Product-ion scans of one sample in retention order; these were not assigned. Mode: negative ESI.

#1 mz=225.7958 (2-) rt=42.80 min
[225.7959,21%]|[127.8974,28%]|[125.8998,100%]|[123.9021,25%]

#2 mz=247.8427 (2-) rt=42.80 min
[203.8531,25%]|[149.9446,5%]|[147.9467,10%]|[125.8999,100%]|[123.9021,64%]|[105.9547,5%]|
[103.9568,9%]

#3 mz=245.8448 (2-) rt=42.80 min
[201.8552,14%]|[147.9466,9%]|[123.9021,100%]|[103.9567,8%]

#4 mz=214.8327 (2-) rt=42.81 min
[214.8328,17%]|[125.8999,27%]|[123.9021,17%]|[122.8941,3%]|[116.9346,62%]|[114.9363,100%]|
[59.0133,3%]

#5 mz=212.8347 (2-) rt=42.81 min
[212.8350,12%]|[123.9021,29%]|[114.9363,100%]

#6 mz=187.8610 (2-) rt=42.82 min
[187.8612,5%]|[159.8788,34%]|[141.8682,100%]|[61.9878,17%]

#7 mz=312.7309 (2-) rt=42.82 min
[312.7312,5%]|[223.7981,11%]|[214.8328,100%]|[212.8348,70%]|[123.9022,6%]|[116.9346,7%]|
[114.9363,20%]

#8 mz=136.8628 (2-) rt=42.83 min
[136.8629,100%]|[94.9806,1%]|[93.0345,1%]|[92.9770,8%]|[59.0133,7%]

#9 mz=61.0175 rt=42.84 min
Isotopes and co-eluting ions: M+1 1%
[61.0176,100%]|[60.9926,1%]

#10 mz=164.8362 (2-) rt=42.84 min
[164.8362,100%]|[121.0294,1%]|[93.0344,1%]

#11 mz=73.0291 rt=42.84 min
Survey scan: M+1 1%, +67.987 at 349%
[73.0291,100%]|[54.9940,1%]

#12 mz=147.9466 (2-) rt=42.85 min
[147.9467,4%]|[103.9567,100%]|[59.0133,3%]

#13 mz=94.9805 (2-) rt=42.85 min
[94.9806,49%]|[76.9697,100%]

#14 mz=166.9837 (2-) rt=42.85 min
[184.9944,4%]|[166.9838,100%]|[148.9732,84%]|[138.9522,5%]

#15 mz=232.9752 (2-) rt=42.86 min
[214.9141,18%]|[188.9858,4%]|[134.8654,33%]|[132.9293,4%]|[132.8679,23%]|[59.0133,100%]

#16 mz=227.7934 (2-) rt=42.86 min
[227.7936,32%]|[127.8974,100%]|[125.8999,84%]

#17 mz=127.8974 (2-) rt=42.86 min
[131.3312,1%]|[127.8974,100%]|[125.5819,1%]|[116.4612,1%]|[113.8459,1%]|[98.1850,1%]|
[86.0246,4%]|[58.0291,1%]|[57.0339,1%]|[55.6617,1%]

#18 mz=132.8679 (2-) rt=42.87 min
[132.9295,1%]|[132.8679,100%]

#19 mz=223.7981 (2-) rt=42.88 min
[223.7983,27%]|[125.8998,100%]|[123.9021,100%]

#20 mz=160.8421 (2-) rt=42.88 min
[160.8422,100%]|[145.8907,1%]|[116.9177,1%]

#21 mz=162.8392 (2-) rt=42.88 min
[162.8392,100%]|[119.0502,1%]

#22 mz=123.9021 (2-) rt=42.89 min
[123.9021,100%]

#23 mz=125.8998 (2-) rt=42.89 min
[125.8998,100%]

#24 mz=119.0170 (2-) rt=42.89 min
[137.0274,3%]|[119.0170,100%]|[117.0014,3%]|[101.0064,4%]|[94.9805,13%]|[76.9697,38%]|
[60.9745,2%]

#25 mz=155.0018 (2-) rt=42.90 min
[172.9579,69%]|[139.8923,82%]|[137.0605,43%]|[113.0609,53%]|[111.0450,77%]|[104.2683,47%]|
[96.9695,87%]|[91.6333,100%]|[59.0133,93%]|[57.9750,70%]

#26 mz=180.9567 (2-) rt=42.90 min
[136.9670,62%]|[92.9770,100%]|[59.0133,49%]

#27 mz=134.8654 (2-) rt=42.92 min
[134.8654,100%]

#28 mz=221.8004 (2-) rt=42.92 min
[221.8006,12%]|[123.9021,100%]

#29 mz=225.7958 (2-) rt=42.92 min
[225.7960,22%]|[127.8974,27%]|[125.8998,100%]|[123.9021,26%]

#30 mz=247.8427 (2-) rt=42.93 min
[203.8530,27%]|[149.9448,6%]|[147.9467,10%]|[125.8998,100%]|[123.9021,72%]|[105.9548,4%]|
[103.9566,10%]

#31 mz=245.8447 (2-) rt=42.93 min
[201.8552,14%]|[147.9465,8%]|[123.9021,100%]|[103.9567,6%]

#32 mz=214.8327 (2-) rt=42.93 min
[214.8327,19%]|[153.1289,3%]|[125.8999,26%]|[123.9021,20%]|[116.9345,68%]|[114.9363,100%]

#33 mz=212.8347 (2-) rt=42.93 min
[212.8349,12%]|[123.9021,29%]|[114.9363,100%]

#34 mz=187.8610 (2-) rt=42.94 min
[187.8613,4%]|[159.8788,31%]|[141.8682,100%]|[61.9878,16%]

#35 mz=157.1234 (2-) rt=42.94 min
[157.1235,100%]|[141.8903,2%]|[139.0766,3%]|[113.0972,5%]|[113.0608,5%]|[112.9225,69%]|
[111.0815,2%]|[97.0658,8%]|[59.0133,10%]|[57.9750,6%]

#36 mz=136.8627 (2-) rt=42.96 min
[136.8628,100%]|[94.9805,1%]|[93.0346,1%]|[92.9770,7%]|[59.0133,6%]

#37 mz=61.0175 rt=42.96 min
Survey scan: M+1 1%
[61.0176,100%]|[60.9926,1%]

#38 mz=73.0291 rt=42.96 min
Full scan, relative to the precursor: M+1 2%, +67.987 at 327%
[73.0291,100%]|[67.9694,1%]|[66.9929,1%]|[58.9706,1%]

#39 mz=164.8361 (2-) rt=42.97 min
[164.8361,100%]|[143.7718,1%]|[121.0292,1%]|[110.6578,1%]|[106.9230,1%]|[93.0344,1%]|
[91.6327,1%]|[87.8599,1%]|[86.7149,1%]|[55.9260,1%]

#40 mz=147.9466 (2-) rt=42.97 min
[147.9465,4%]|[103.9567,100%]|[59.0132,2%]

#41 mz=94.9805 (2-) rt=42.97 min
[94.9805,56%]|[76.9697,100%]

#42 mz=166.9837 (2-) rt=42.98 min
[184.9944,3%]|[166.9838,100%]|[148.9732,92%]|[138.9525,7%]|[132.8678,3%]

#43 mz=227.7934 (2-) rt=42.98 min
[227.7935,23%]|[127.8974,100%]|[125.8999,77%]

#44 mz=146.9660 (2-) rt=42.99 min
[103.9569,2%]|[61.9878,100%]|[57.9751,3%]

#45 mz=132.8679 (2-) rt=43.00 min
[132.9296,1%]|[132.8679,100%]

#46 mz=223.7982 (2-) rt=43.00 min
[223.7983,26%]|[125.8999,92%]|[123.9021,100%]

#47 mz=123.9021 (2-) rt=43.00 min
[124.0405,1%]|[123.9021,100%]

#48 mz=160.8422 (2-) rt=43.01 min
[160.8423,100%]|[145.8906,2%]|[116.9177,1%]

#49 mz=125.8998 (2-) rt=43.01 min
[125.8998,100%]|[71.4682,1%]

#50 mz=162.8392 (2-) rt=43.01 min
[162.8392,100%]|[147.8927,1%]|[119.0504,1%]

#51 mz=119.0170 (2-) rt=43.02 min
[137.0277,2%]|[119.0170,100%]|[117.0013,1%]|[101.0064,4%]|[94.9805,12%]|[76.9697,36%]|
[60.9746,2%]

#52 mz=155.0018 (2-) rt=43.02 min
[172.9580,30%]|[151.7978,27%]|[139.8923,60%]|[137.0609,37%]|[113.0609,57%]|[111.0815,30%]|
[96.9696,31%]|[91.6329,100%]|[59.0133,64%]|[57.9751,30%]

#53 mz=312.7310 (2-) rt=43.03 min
[276.9313,2%]|[223.7980,15%]|[221.8011,2%]|[214.8327,100%]|[212.8348,61%]|[194.4127,2%]|
[125.8999,3%]|[123.9021,8%]|[116.9344,15%]|[114.9363,49%]

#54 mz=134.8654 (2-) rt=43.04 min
[134.8655,100%]

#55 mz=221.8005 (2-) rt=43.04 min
[221.8006,14%]|[123.9021,100%]

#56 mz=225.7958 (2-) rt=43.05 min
[225.7960,21%]|[127.8974,27%]|[125.8998,100%]|[123.9021,25%]

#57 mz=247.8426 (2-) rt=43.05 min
[203.8530,23%]|[149.9451,6%]|[147.9466,7%]|[125.8999,100%]|[123.9021,66%]|[105.9548,5%]|
[103.9567,9%]

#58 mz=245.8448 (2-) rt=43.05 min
[201.8553,15%]|[147.9467,10%]|[123.9021,100%]|[103.9568,8%]

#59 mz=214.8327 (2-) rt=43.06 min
[214.8327,19%]|[186.8980,3%]|[125.9000,24%]|[123.9022,18%]|[122.8943,3%]|[116.9345,56%]|
[114.9363,100%]

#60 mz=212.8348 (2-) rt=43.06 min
[212.8350,14%]|[123.9021,28%]|[114.9363,100%]

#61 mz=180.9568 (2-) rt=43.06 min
[136.9669,67%]|[92.9770,100%]|[59.0133,44%]

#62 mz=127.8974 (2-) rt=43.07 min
[127.8974,100%]|[111.2695,1%]|[91.6325,1%]|[86.0246,4%]|[84.2904,1%]|[80.0388,1%]|
[65.6357,1%]|[65.1817,1%]|[58.0293,1%]|[56.3850,1%]

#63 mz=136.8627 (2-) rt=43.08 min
[136.8628,100%]|[94.9806,1%]|[93.0345,1%]|[92.9770,8%]|[59.0133,8%]

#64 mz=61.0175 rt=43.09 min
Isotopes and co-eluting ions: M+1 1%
[61.0176,100%]|[60.9926,1%]

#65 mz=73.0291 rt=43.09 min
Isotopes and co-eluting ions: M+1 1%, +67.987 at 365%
[73.0291,100%]|[58.0696,1%]|[56.0626,1%]|[54.0063,1%]

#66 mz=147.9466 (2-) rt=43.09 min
[147.9469,4%]|[103.9567,100%]

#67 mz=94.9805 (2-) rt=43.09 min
[94.9806,53%]|[76.9697,100%]

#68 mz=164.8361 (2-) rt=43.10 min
[164.8361,100%]|[149.0096,2%]|[144.2366,1%]|[134.6810,1%]|[121.0658,1%]|[121.0294,1%]|
[102.3225,1%]|[93.0344,1%]|[92.5743,1%]|[78.8460,1%]

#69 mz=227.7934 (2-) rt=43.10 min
[227.7936,22%]|[127.8974,100%]|[125.9000,95%]

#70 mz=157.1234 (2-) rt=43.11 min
[157.1235,100%]|[142.8914,2%]|[141.8905,2%]|[139.0765,6%]|[113.0973,6%]|[113.0608,4%]|
[112.9225,67%]|[97.0658,6%]|[59.0132,10%]|[57.9750,7%]

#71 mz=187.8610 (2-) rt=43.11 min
[187.8616,4%]|[159.8788,28%]|[141.8682,100%]|[61.9878,16%]

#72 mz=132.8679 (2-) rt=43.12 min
[133.0659,1%]|[132.9294,1%]|[132.8679,100%]

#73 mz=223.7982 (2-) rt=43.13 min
[223.7983,27%]|[125.8998,99%]|[123.9021,100%]

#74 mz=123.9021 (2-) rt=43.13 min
[123.9021,100%]

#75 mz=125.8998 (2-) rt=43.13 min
[125.8998,100%]|[71.4693,1%]

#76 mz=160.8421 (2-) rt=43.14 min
[160.8422,100%]|[145.8908,1%]|[116.9178,2%]

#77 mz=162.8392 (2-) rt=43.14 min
[162.8392,100%]|[147.8928,1%]|[119.0502,2%]

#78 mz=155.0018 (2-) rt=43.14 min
[158.3062,65%]|[139.8919,100%]|[137.0606,67%]|[113.0608,97%]|[111.0816,73%]|[111.0451,71%]|
[95.0501,73%]|[94.9251,65%]|[91.6320,65%]|[57.9751,69%]

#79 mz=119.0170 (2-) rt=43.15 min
[137.0277,2%]|[119.0170,100%]|[117.0014,3%]|[101.0064,5%]|[94.9806,12%]|[76.9697,38%]|
[60.9745,3%]|[59.9667,1%]

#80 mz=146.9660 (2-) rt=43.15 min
[61.9878,100%]|[57.9751,3%]

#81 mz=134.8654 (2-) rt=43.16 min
[134.8654,100%]

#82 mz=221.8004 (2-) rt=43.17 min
[221.8006,14%]|[123.9021,100%]

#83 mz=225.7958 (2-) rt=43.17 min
[225.7960,21%]|[127.8974,25%]|[125.8998,100%]|[123.9021,27%]

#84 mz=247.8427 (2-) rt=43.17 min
[203.8531,27%]|[149.9448,8%]|[147.9466,11%]|[125.8999,100%]|[123.9021,75%]|[105.9550,7%]|
[103.9567,7%]

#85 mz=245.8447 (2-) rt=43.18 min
[201.8554,13%]|[147.9466,9%]|[123.9021,100%]|[103.9567,7%]

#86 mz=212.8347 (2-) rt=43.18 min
[212.8348,14%]|[123.9021,34%]|[114.9363,100%]

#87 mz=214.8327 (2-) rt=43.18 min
[214.8327,20%]|[126.0562,3%]|[125.8999,26%]|[123.9021,19%]|[122.8942,4%]|[116.9345,55%]|
[114.9363,100%]

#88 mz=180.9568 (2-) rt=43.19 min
[136.9670,66%]|[92.9770,100%]|[59.0133,39%]

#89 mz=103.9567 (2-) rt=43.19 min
[103.9568,100%]|[83.2595,2%]|[80.8970,2%]|[71.1211,2%]|[57.4568,2%]|[56.8090,2%]|
[54.9829,2%]|[54.5974,2%]

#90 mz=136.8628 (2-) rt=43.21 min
[136.8629,100%]|[94.9805,1%]|[93.0346,1%]|[92.9770,7%]|[59.0133,8%]

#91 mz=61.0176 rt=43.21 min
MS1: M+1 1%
[61.0176,100%]|[60.9926,1%]

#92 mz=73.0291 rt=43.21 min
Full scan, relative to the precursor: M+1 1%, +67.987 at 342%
[73.0291,100%]|[50.9540,1%]

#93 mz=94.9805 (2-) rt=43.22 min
[94.9806,51%]|[76.9697,100%]

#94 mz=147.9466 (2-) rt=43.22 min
[147.9468,4%]|[103.9567,100%]|[59.0132,2%]

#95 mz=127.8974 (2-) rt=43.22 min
[130.5842,1%]|[127.8974,100%]|[107.1718,1%]|[106.4083,1%]|[91.8628,1%]|[86.0246,5%]|
[71.6337,1%]|[56.0075,1%]|[52.1612,1%]|[51.4025,1%]

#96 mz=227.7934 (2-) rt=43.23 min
[227.7936,29%]|[127.8974,100%]|[125.8999,82%]

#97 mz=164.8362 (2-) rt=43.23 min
[175.3150,1%]|[164.8360,100%]|[149.0092,2%]|[131.8484,1%]|[121.0292,2%]|[119.5335,1%]|
[118.8227,1%]|[114.3993,1%]|[93.0343,2%]|[72.8587,1%]

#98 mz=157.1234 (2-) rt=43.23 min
[157.1234,100%]|[141.8905,2%]|[139.0764,5%]|[113.0971,3%]|[112.9225,81%]|[97.0658,3%]|
[59.0132,9%]|[57.9751,9%]

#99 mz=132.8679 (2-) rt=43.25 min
[132.9293,1%]|[132.8679,100%]

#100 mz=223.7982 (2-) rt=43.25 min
[223.7983,27%]|[125.8998,92%]|[123.9021,100%]

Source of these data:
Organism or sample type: Mus musculus
Mass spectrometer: Thermo Exactive Plus Orbitrap
Preparation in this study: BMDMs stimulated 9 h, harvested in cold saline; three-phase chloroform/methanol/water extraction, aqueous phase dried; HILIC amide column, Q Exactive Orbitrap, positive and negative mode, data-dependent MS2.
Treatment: cystine starvation plus LPS
Material: bone marrow-derived macrophages
Genotype: wild type
Method: HILIC, negative mode
Time: 9 h
Project: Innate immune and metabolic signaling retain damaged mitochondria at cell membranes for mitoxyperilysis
